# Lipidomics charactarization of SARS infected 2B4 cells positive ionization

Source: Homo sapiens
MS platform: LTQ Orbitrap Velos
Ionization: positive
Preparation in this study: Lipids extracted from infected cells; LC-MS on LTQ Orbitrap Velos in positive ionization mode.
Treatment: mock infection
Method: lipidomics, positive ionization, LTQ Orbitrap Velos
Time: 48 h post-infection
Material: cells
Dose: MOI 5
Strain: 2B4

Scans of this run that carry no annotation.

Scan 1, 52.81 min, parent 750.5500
strong (>30%): 364.2512 390.2663 184.0235 387.2692 392.2785 732.5827
medium (5-30%): 184.9960 609.5685 361.2531 359.2293 185.9915 365.2861
weak (<5%): 266.2528 707.6188 366.2409

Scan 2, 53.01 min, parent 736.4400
strong (>30%): 184.0324 380.3800 719.4497
medium (5-30%): 379.3857 185.0277 362.3796 322.0075 361.3460 186.0046 612.6229 718.6691
weak (<5%): 611.6702 294.3322 323.0072 378.2755 590.6392 589.6689

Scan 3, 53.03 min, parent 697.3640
strong (>30%): 585.4053 529.3424
medium (5-30%): 641.4698 340.0027 95.0855 567.3925
weak (<5%): 123.1163 417.2141 473.2783 311.2943 109.1011 97.1012 205.8871 394.9851 317.1258 679.0038 330.1664 551.8751

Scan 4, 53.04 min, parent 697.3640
strong (>30%): 641.5059 323.2995 680.2304
medium (5-30%): 340.0092 585.4768
weak (<5%): 305.2867 679.0558 573.5688

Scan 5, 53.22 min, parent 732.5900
strong (>30%): 393.2761 392.2990 394.2675 184.0034 591.5870 714.6049
medium (5-30%): 340.2782 341.2746 339.2676
weak (<5%): 365.2594 394.9005 364.2495 366.2347

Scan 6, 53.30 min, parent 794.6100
strong (>30%): 184.0095 653.5876 735.5898
medium (5-30%): 406.3109 378.3420 417.3227 389.2459
weak (<5%): 639.6729 526.3462 776.6920 184.9669 614.6389

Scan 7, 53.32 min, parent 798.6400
strong (>30%): 184.0540 657.6652 738.6429 739.6306
medium (5-30%): 184.9078
weak (<5%): 737.6380 613.5887 530.4160 755.5292 502.3927

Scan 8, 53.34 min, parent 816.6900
strong (>30%): 184.0409
medium (5-30%): 185.0370 798.7789 186.0248 797.7610 631.6150
weak (<5%): 757.6909

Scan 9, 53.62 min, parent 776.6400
strong (>30%): 184.0331
medium (5-30%): 185.0007 652.6390 392.2834 185.9881
weak (<5%): 385.2553 758.6367

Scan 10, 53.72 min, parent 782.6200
strong (>30%): 264.2682 184.0731
medium (5-30%): 252.2682 602.5861 146.9816 282.2787 599.5004 604.6014
weak (<5%): 362.2767 577.5182 265.2714 337.2733 236.2369 361.2729 393.3350 121.1011 421.3261 95.0854

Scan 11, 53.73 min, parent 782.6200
strong (>30%): 602.6146 620.6221
medium (5-30%): 421.3478 723.5398 420.3419 641.6248 422.3460 604.6349 184.0540 764.6485 590.6455 446.3721 362.2672 390.2961
weak (<5%): 603.2539 361.2798 264.2383 599.5900

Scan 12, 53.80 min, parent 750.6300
strong (>30%): 184.0270 364.2523 185.0097
medium (5-30%): 390.2845 387.2815 392.3085 732.5745 186.0283 361.2786 609.5906
weak (<5%): 359.3130 365.2319
